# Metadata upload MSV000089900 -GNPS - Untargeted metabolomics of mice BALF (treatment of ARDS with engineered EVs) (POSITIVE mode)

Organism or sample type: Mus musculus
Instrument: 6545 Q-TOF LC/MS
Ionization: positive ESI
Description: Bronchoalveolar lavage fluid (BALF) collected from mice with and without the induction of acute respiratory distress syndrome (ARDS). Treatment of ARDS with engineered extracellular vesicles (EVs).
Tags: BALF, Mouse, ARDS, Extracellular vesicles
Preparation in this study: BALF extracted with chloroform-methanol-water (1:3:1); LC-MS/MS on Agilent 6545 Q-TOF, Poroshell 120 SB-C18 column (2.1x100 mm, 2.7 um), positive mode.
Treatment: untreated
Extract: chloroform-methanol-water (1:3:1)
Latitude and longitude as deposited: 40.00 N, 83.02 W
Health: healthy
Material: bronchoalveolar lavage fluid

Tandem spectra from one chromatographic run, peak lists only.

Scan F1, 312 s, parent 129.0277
         m/z       I(rel)
     57.0346        0.090
     70.9821        0.068
     79.0107        0.036
     84.9586        0.144
     85.0122        0.052
     85.0226        0.031
     92.9503        0.053
     96.9336        0.012
     97.0038        0.215
     97.9369        0.031
    100.9330        0.085
    100.9528        0.093
    100.9907        0.032
    101.0062        0.051
    109.0253        0.099
    111.0443        0.048
    129.0310        1.000

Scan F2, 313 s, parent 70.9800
         m/z       I(rel)
     53.0385        0.326
     53.0686        0.020
     53.3177        0.020
     56.4459        0.019
     70.9799        1.000

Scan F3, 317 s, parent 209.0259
         m/z       I(rel)
     56.9632        0.711
     70.9805        0.054
     74.0999        0.148
     76.9642        0.325
     83.0452        0.111
     84.9967        0.090
     88.9537        0.195
    102.9426        0.112
    111.9828        0.203
    112.9904        1.000
    115.0068        0.525
    129.0228        0.278
    148.9553        0.074
    161.0327        0.057
    171.0321        0.855
    172.9352        0.147
    173.0480        0.820
    176.9585        0.049
    177.0130        0.078
    190.8522        0.083
    190.9434        0.131
    209.0283        0.231

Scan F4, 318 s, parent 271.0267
         m/z       I(rel)
    123.0105        0.121
    136.9321        0.768
    138.9634        0.131
    147.9856        0.136
    155.9461        0.459
    157.0112        0.110
    170.9854        0.285
    171.0331        0.171
    173.0472        0.595
    184.9163        0.264
    198.9097        0.101
    202.9112        0.295
    220.9253        0.875
    220.9668        0.103
    221.0047        0.380
    224.9157        0.169
    232.8713        0.217
    234.9344        0.195
    238.9449        0.155
    239.0240        0.172
    253.0165        0.251
    271.0259        1.000

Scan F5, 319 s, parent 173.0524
         m/z       I(rel)
     56.9663        0.407
     58.0660        0.268
     68.9641        0.131
     70.9801        0.667
     84.9583        0.163
     94.9999        0.215
     96.9626        0.063
    106.9459        0.066
    112.9913        0.629
    118.9197        0.127
    122.9521        0.159
    124.9657        0.775
    128.9406        0.314
    134.9366        0.051
    136.9305        1.000
    140.9531        0.319
    142.9396        0.052
    150.9565        0.259
    154.9399        0.289
    154.9741        0.811
    158.9007        0.047
    171.0340        0.141

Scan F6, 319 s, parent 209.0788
         m/z       I(rel)
     80.9490        0.145
     84.9593        0.403
     96.9948        0.131
    102.9425        0.637
    112.9895        0.712
    115.0035        0.095
    118.9209        0.162
    129.0198        0.084
    131.0095        0.419
    133.0257        0.121
    143.9857        0.403
    147.0185        0.654
    159.9076        0.171
    161.0334        0.188
    162.9273        0.454
    171.0309        1.000
    172.9359        0.114
    173.0483        0.887
    176.9616        0.165
    177.0328        0.381
    190.9673        0.245
    209.0796        0.670

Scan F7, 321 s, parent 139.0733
         m/z       I(rel)
     56.9627        0.166
     74.9312        1.000
     77.0158        0.043
     84.9573        0.083
     88.9528        0.331
     90.9619        0.107
     91.0324        0.093
    106.9582        0.127
    107.0259        0.052
    111.0886        0.058
    118.9171        0.100
    120.9241        0.249
    120.9518        0.128
    121.0021        0.083

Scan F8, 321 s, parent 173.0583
         m/z       I(rel)
     77.0395        0.077
    112.9936        0.214
    113.0047        0.050
    124.9633        0.120
    127.0739        0.140
    128.9851        0.176
    136.9301        0.536
    140.9192        0.053
    140.9600        0.219
    140.9830        0.209
    140.9981        0.250
    141.0174        0.138
    154.9418        1.000
    154.9729        0.479
    156.9812        0.390
    157.0879        0.064
    171.0346        0.435

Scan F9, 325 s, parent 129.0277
         m/z       I(rel)
     59.0487        0.062
     68.9831        0.075
     84.9606        0.224
     85.0244        0.068
     87.0411        0.015
     96.0221        0.054
     97.0030        0.281
    100.9317        0.142
    100.9878        0.019
    101.0058        0.019
    101.9191        0.012
    109.0237        0.024
    109.9631        0.036
    111.0116        0.023
    111.0431        0.018
    122.9286        0.033
    129.0301        1.000

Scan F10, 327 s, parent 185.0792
         m/z       I(rel)
     50.0496        0.014
     83.0083        0.069
    115.9222        0.025
    120.9482        0.021
    136.9839        0.069
    152.9496        0.030
    152.9782        0.166
    153.0509        0.050
    166.9611        0.049
    166.9931        0.149
    167.0674        0.245
    185.0780        1.000

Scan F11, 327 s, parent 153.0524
         m/z       I(rel)
     74.9290        0.948
     81.0705        0.356
     88.9531        1.000
     90.9951        0.545
    104.9588        0.364
    116.9657        0.261
    118.9174        0.217
    120.0086        0.370
    120.9554        0.419
    121.0054        0.236
    122.9736        0.347
    136.0407        0.085

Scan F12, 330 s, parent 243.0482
         m/z       I(rel)
    100.1101        0.456
    164.9409        0.511
    170.0233        0.188
    178.8818        0.468
    188.8815        0.688
    192.9347        0.250
    206.9259        0.612
    212.9712        0.298
    224.9256        0.772
    224.9524        0.122
    243.0446        1.000
